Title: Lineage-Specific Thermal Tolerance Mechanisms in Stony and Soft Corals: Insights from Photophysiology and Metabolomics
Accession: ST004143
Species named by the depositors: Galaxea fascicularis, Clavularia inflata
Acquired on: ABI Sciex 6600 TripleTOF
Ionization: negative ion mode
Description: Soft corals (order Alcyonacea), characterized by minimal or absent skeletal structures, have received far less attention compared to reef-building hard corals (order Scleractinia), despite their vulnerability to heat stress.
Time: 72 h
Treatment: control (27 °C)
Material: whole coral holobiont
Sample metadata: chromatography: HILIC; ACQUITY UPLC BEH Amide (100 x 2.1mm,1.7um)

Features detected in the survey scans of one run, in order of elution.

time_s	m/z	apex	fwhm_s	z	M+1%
370	664.419	1.0e6	7	-	-
370	905.369	1.0e6	5	-	-
370	811.384	9.6e5	7	2	94
370	463.013	9.2e5	10	-	-
370	413.005	9.1e5	4	-	-
370	623.987	7.6e5	6	-	-
370	167.008	7.1e5	7	-	-
370	77.444	6.6e5	4	-	-
371	844.964	1.3e7	5	1	19
371	778.993	1.3e7	5	1	21
371	598.955	1.1e7	7	1	17
371	926.967	1.1e7	5	1	22
371	786.922	9.5e6	5	1	25
371	127.001	9.3e6	8	-	-
371	639.956	8.5e6	5	-	-
371	903.006	8.1e6	5	1	21
371	950.928	8.1e6	5	1	27
371	860.995	7.9e6	5	1	22
371	733.941	7.6e6	5	1	17
371	721.958	7.6e6	4	1	16
371	802.954	7.3e6	6	1	81
371	700.955	7.3e6	4	-	-
371	884.956	7.3e6	5	1	48
371	774.942	7.0e6	5	2	51
371	627.976	6.7e6	4	-	-
371	745.920	6.7e6	5	1	14
371	827.923	6.5e6	4	1	22
371	668.978	6.4e6	5	-	-
371	1008.970	6.4e6	5	1	25
371	692.939	6.0e6	5	1	18
371	720.951	5.9e6	7	-	-
371	815.943	5.9e6	4	1	21
371	709.979	5.6e6	4	-	-
371	880.906	5.6e6	4	-	-
371	741.957	5.5e6	4	-	-
371	753.937	5.5e6	5	2	50
371	659.953	5.4e6	5	-	-
371	1032.931	5.3e6	5	1	37
371	839.904	5.2e6	4	1	22
371	892.887	5.0e6	7	1	26
371	798.903	4.8e6	5	1	16
371	688.974	4.7e6	4	-	-
371	715.039	4.6e6	4	1	24
371	765.917	4.4e6	5	-	-
371	750.980	4.3e6	4	-	-
371	1056.893	4.3e6	4	1	21
371	172.958	4.2e6	3	-	-
371	724.916	4.2e6	5	-	-
371	921.908	4.1e6	4	-	-
371	618.952	3.9e6	6	-	-
371	373.011	3.9e6	6	-	-
371	835.940	3.8e6	4	-	-
371	586.975	3.7e6	5	-	-
371	847.921	3.7e6	4	1	24
371	985.009	3.6e6	4	1	24
371	876.941	3.3e6	4	-	-
371	782.958	3.3e6	4	2	51
371	900.903	3.2e6	5	-	-
371	888.922	3.2e6	4	-	-
371	962.909	3.2e6	4	-	-
371	729.976	3.2e6	3	-	-
371	1114.934	3.1e6	4	-	-
371	897.947	3.1e6	5	2	72
371	763.463	3.1e6	4	2	116
371	291.007	3.1e6	7	-	-
371	1080.854	3.0e6	5	1	25
371	606.971	3.0e6	5	2	38
371	103.015	2.9e6	182	-	-
371	734.442	2.8e6	5	2	47
371	830.880	2.7e6	5	-	-
371	826.915	2.7e6	6	-	-
371	1048.963	2.6e6	5	-	-
371	945.868	2.6e6	5	-	-
371	998.851	2.5e6	6	-	-
371	1072.925	2.4e6	5	1	55
371	953.884	2.3e6	5	-	-
371	795.441	2.2e6	5	-	-
371	929.924	2.2e6	4	-	-
371	628.478	2.1e6	3	-	-
371	642.981	2.1e6	6	-	-
371	912.883	2.1e6	5	2	71
371	693.440	2.1e6	5	2	52
371	791.982	2.1e6	4	2	67
371	986.870	2.1e6	4	-	-
371	970.925	2.1e6	4	-	-
371	942.998	2.0e6	4	-	-
371	1109.876	2.0e6	3	-	-
371	883.863	2.0e6	6	-	-
371	1145.815	2.0e6	5	-	-
371	840.405	1.9e6	4	2	58
371	965.866	1.9e6	5	2	63
371	807.420	1.9e6	3	-	-
371	982.906	1.9e6	4	-	-
371	742.458	1.9e6	4	-	-
371	881.407	1.8e6	4	-	-
371	673.028	1.8e6	5	-	-
371	975.392	1.7e6	3	2	75
371	789.879	1.7e6	7	-	-
371	845.467	1.7e6	5	2	151
371	73.000	1.7e6	5	-	-
371	836.442	1.6e6	4	-	-
371	848.423	1.6e6	4	2	55
371	1035.887	1.6e6	3	-	-
371	963.412	1.5e6	7	-	-
371	1059.851	1.4e6	5	-	-
371	1097.892	1.4e6	5	-	-
371	660.455	1.4e6	5	-	-
371	725.418	1.4e6	5	-	-
371	1063.813	1.4e6	7	-	-
371	705.421	1.4e6	6	-	-
371	1044.913	1.3e6	5	-	-
371	889.425	1.3e6	4	-	-
371	901.407	1.3e6	5	-	-
371	979.949	1.3e6	3	-	-
371	995.389	1.3e6	3	-	-
371	934.391	1.3e6	5	-	-
371	1016.392	1.3e6	4	-	-
371	648.474	1.3e6	6	-	-
371	917.944	1.3e6	5	-	-
371	1088.867	1.3e6	5	-	-
371	1018.849	1.2e6	5	-	-
371	819.402	1.2e6	5	-	-
371	864.960	1.2e6	3	-	-
371	1092.835	1.2e6	4	-	-
371	832.982	1.1e6	3	-	-
371	946.370	1.1e6	6	-	-
371	981.809	1.1e6	6	-	-
371	82.112	1.1e6	4	-	-
371	1010.831	1.1e6	7	-	-
371	877.445	1.0e6	5	-	-
371	1100.850	1.0e6	7	-	-
371	374.006	1.0e6	4	-	-
371	954.388	1.0e6	7	-	-
371	922.409	9.9e5	5	-	-
371	751.483	9.8e5	6	-	-
371	1083.812	9.6e5	7	-	-
371	1124.814	9.5e5	6	-	-
371	272.013	9.4e5	7	-	-
371	619.452	9.4e5	5	-	-
371	611.437	8.5e5	3	-	-
371	969.829	8.4e5	8	-	-
371	75.663	8.3e5	4	-	-
371	1071.826	8.1e5	5	-	-
371	831.383	8.0e5	7	-	-
371	799.008	7.9e5	8	-	-
371	70.338	7.6e5	3	-	-
371	907.823	7.5e5	5	-	-
371	717.006	7.4e5	8	-	-
372	591.025	1.2e7	6	1	15
372	868.925	1.0e7	5	1	20
372	704.919	6.6e6	7	-	-
372	651.938	5.6e6	5	-	-
372	806.919	5.6e6	4	-	-
372	127.997	5.5e6	7	-	-
372	966.960	5.2e6	5	1	29
372	909.925	4.9e6	4	1	20
372	647.973	4.5e6	5	-	-
372	810.884	4.1e6	6	1	22
372	908.917	3.8e6	6	-	-
372	990.921	3.8e6	5	1	63
372	871.882	3.6e6	4	-	-
372	683.914	3.2e6	6	-	-
372	818.900	3.1e6	5	-	-
372	828.425	2.5e6	5	2	57
372	681.460	2.5e6	5	-	-
372	777.898	2.5e6	7	-	-
372	736.897	2.5e6	5	-	-
372	904.868	2.5e6	5	-	-
372	1015.889	2.4e6	6	-	-
372	1027.872	2.3e6	5	-	-
372	669.480	2.2e6	5	-	-
372	994.887	2.2e6	4	-	-
372	1138.896	2.2e6	5	-	-
372	1104.815	2.2e6	4	-	-
372	787.424	2.2e6	5	2	110
372	455.014	2.1e6	6	-	-
372	370.011	2.1e6	5	-	-
372	746.423	2.1e6	5	2	45
372	557.953	2.1e6	6	-	-
372	823.959	2.0e6	5	-	-
372	893.389	2.0e6	4	2	67
372	701.456	2.0e6	5	-	-
372	122.022	2.0e6	10	-	-
372	1003.911	2.0e6	5	2	66
372	396.972	1.9e6	8	-	-
372	108.007	1.9e6	7	-	-
372	710.481	1.9e6	4	-	-
372	1068.874	1.9e6	4	-	-
372	869.427	1.9e6	4	2	109
372	577.950	1.8e6	5	-	-
372	1162.858	1.8e6	4	-	-
372	1014.883	1.8e6	6	-	-
372	766.420	1.7e6	5	-	-
372	924.865	1.6e6	5	-	-
372	209.005	1.6e6	5	-	-
372	938.948	1.6e6	5	-	-
372	770.977	1.5e6	4	-	-
372	354.016	1.5e6	7	-	-
372	452.014	1.4e6	5	-	-
372	537.017	1.4e6	5	-	-
372	724.984	1.4e6	5	-	-
372	436.019	1.4e6	7	-	-
372	1051.833	1.3e6	5	-	-
372	951.430	1.3e6	5	2	169
372	565.969	1.3e6	6	-	-
372	331.000	1.3e6	8	-	-
372	1154.926	1.2e6	5	-	-
372	717.402	1.2e6	5	-	-
372	1172.978	1.2e6	5	-	-
372	860.404	1.1e6	7	-	-
372	1133.838	1.1e6	7	-	-
372	936.845	1.1e6	7	-	-
372	185.018	9.9e5	5	-	-
372	850.875	9.8e5	6	-	-
372	369.980	9.8e5	8	-	-
372	872.386	9.7e5	5	-	-
372	895.843	9.6e5	6	-	-
372	983.408	8.8e5	3	-	-
372	311.969	8.7e5	8	-	-
372	1076.888	8.6e5	4	-	-
372	248.986	8.1e5	7	-	-
372	475.975	7.4e5	7	-	-
372	1042.812	7.1e5	7	-	-
372	663.917	2.9e6	7	-	-
372	716.900	2.8e6	7	-	-
372	247.985	2.0e6	9	-	-
372	758.403	1.5e6	5	-	-
372	642.913	1.5e6	7	-	-
372	852.387	1.4e6	6	-	-
372	599.457	1.4e6	5	-	-
372	672.436	1.3e6	7	-	-
372	662.909	1.1e6	8	-	-
372	875.846	1.1e6	7	-	-
372	940.809	1.0e6	7	-	-
372	634.897	1.0e6	3	-	-
372	842.861	1.0e6	7	-	-
372	589.931	9.6e5	6	-	-
372	1096.886	9.3e5	6	-	-
372	834.846	9.0e5	7	-	-
372	314.969	8.8e5	9	-	-
372	557.979	8.6e5	7	-	-
373	434.949	4.6e6	9	-	-
373	352.945	2.7e6	9	-	-
373	141.006	1.2e6	7	-	-
373	654.893	1.2e6	6	-	-
373	748.877	1.1e6	7	-	-
374	286.974	6.5e6	9	-	-
374	204.971	4.2e6	11	-	-
374	552.999	1.1e6	13	-	-
374	392.938	1.1e6	9	-	-
374	162.960	9.1e5	10	-	-
374	367.112	1.2e6	3	-	-
374	301.141	7.3e5	3	-	-
375	100.986	7.3e5	7	-	-
376	236.114	2.8e6	4	-	-
376	310.151	1.5e6	4	-	-
377	99.020	8.7e6	9	-	-
377	115.040	9.7e5	7	-	-
380	242.080	3.8e6	4	-	-
380	316.117	1.2e6	3	-	-
380	171.007	6.6e5	3	-	-
381	104.035	1.9e6	17	-	-
381	103.004	9.9e5	15	-	-
382	168.028	4.2e6	5	-	-
382	99.020	8.9e6	3	-	-
382	267.072	5.8e6	3	1	11
382	128.035	2.9e6	6	1	6
382	102.056	2.4e6	5	-	-
382	250.031	2.3e6	5	1	9
382	134.000	1.2e6	121	-	-
382	414.037	9.0e5	5	-	-
382	332.034	8.8e5	5	-	-
384	172.063	7.6e5	36	-	-
385	280.104	8.4e5	3	-	-
386	144.067	9.8e5	24	-	-
386	125.024	7.4e5	5	-	-
386	367.105	6.7e5	4	-	-
388	118.005	1.3e6	108	-	-
388	129.019	9.0e5	20	-	-
388	195.051	8.7e5	19	-	-
388	177.041	3.9e6	12	1	6
388	145.062	1.3e6	26	-	-
388	193.035	9.3e5	20	-	-
388	131.046	8.1e5	16	-	-
388	176.093	6.7e5	30	-	-
389	161.046	9.5e6	6	1	7
389	87.009	2.9e6	9	-	-
389	278.981	2.9e6	7	1	12
389	359.120	2.5e6	3	-	-
389	222.062	1.4e6	7	-	-
389	215.033	1.0e6	5	-	-
389	101.024	9.3e5	29	-	-
389	635.003	8.2e5	21	-	-
389	175.025	7.3e5	14	-	-
390	99.020	8.9e6	9	-	-
391	91.030	7.4e6	27	-	-
391	132.030	8.0e5	8	-	-
392	273.038	3.8e6	3	-	-
392	121.004	6.7e5	119	-	-
392	109.004	1.3e6	127	-	-
394	116.929	1.0e7	9	-	-
394	106.041	6.4e6	36	-	-
394	117.929	1.3e6	19	-	-
394	114.934	6.5e5	19	-	-
395	99.020	8.6e6	3	-	-
395	128.968	1.2e6	107	-	-
395	182.047	6.6e5	34	-	-
396	116.929	9.3e6	3	-	-
396	240.871	4.7e6	7	-	-
396	238.870	3.2e6	7	-	-
396	234.872	2.7e6	7	-	-
396	236.870	2.0e6	7	-	-
396	242.873	1.6e6	7	-	-
396	162.893	9.7e5	5	-	-
396	503.162	8.4e5	4	-	-
396	159.894	6.5e5	7	-	-
396	237.871	3.0e6	6	-	-
396	239.871	1.8e6	8	-	-
397	126.971	3.2e6	120	1	5
397	136.052	7.7e5	132	-	-
398	93.009	4.4e6	107	-	-
398	236.990	8.3e5	28	-	-
399	82.030	2.9e6	26	-	-
399	283.029	1.7e6	49	1	20
399	163.025	1.7e6	7	-	-
400	447.035	1.3e6	20	-	-
400	299.006	1.1e6	50	-	-
401	463.012	8.0e5	20	-	-
402	91.030	6.9e6	5	-	-
402	749.236	1.7e6	3	1	30
403	359.015	8.8e5	13	1	21
403	96.960	3.8e6	2	-	-
404	116.929	1.1e7	9	-	-
404	165.019	9.4e5	28	-	-
405	195.906	3.0e6	16	-	-
405	200.945	1.8e6	4	-	-
405	260.954	1.3e6	4	-	-
405	282.948	1.2e6	3	-	-
405	196.904	9.8e5	15	-	-
405	276.932	8.1e5	4	-	-
407	259.839	1.0e7	4	-	-
407	87.020	5.6e6	5	-	-
407	456.810	4.5e6	3	-	-
407	576.760	2.2e6	3	-	-
407	696.701	1.1e6	3	-	-
407	436.810	1.0e6	3	-	-
407	336.846	1.0e6	5	-	-
407	458.806	9.6e5	3	-	-
407	261.835	9.5e5	4	-	-
407	718.679	9.5e5	3	-	-
407	712.668	9.3e5	3	-	-
407	276.918	6.7e5	3	-	-
407	120.032	6.6e5	34	-	-
407	176.917	8.4e6	5	-	-
407	336.859	6.3e6	3	-	-
407	314.864	6.2e6	3	-	-
407	97.959	6.1e6	3	-	-
407	236.884	6.0e6	5	-	-
407	330.842	3.8e6	3	-	-
407	434.814	3.7e6	3	-	-
407	179.883	3.1e6	4	-	-
407	178.951	3.1e6	5	-	-
407	195.927	2.9e6	5	-	-
407	79.957	2.4e6	3	-	-
407	118.942	2.2e6	5	-	-
407	450.792	2.2e6	3	-	-
407	218.905	2.1e6	3	-	-
407	254.894	1.6e6	5	-	-
407	316.861	1.5e6	2	-	-
407	260.840	1.3e6	4	-	-
407	254.949	6.7e5	4	-	-
408	614.706	1.2e6	3	-	-
408	494.755	1.1e6	3	-	-
408	360.805	1.0e6	3	-	-
408	178.913	1.0e6	3	-	-
408	734.651	8.3e5	3	-	-
409	358.841	4.8e6	5	-	-
409	358.828	3.1e6	3	1	13
409	380.823	3.0e6	5	-	-
409	620.718	2.1e6	3	-	-
409	374.806	1.8e6	3	-	-
409	882.594	1.3e6	3	-	-
409	926.560	1.1e6	3	-	-
409	598.735	1.0e6	5	-	-
409	778.618	9.8e5	3	-	-
409	636.687	9.4e5	4	-	-
409	110.000	8.8e5	94	-	-
409	756.636	7.8e5	3	-	-
409	658.668	7.4e5	3	-	-
409	710.657	7.2e5	3	-	-
409	1035.516	7.2e5	4	-	-
409	628.699	7.0e5	5	-	-
409	852.587	7.0e5	3	-	-
409	516.740	6.8e5	3	-	-
409	500.774	1.0e7	3	-	-
409	106.041	6.3e6	30	-	-
409	79.030	4.4e6	43	-	-
409	522.758	4.1e6	3	-	-
409	762.648	3.7e6	3	1	15
409	158.925	3.4e6	3	-	-
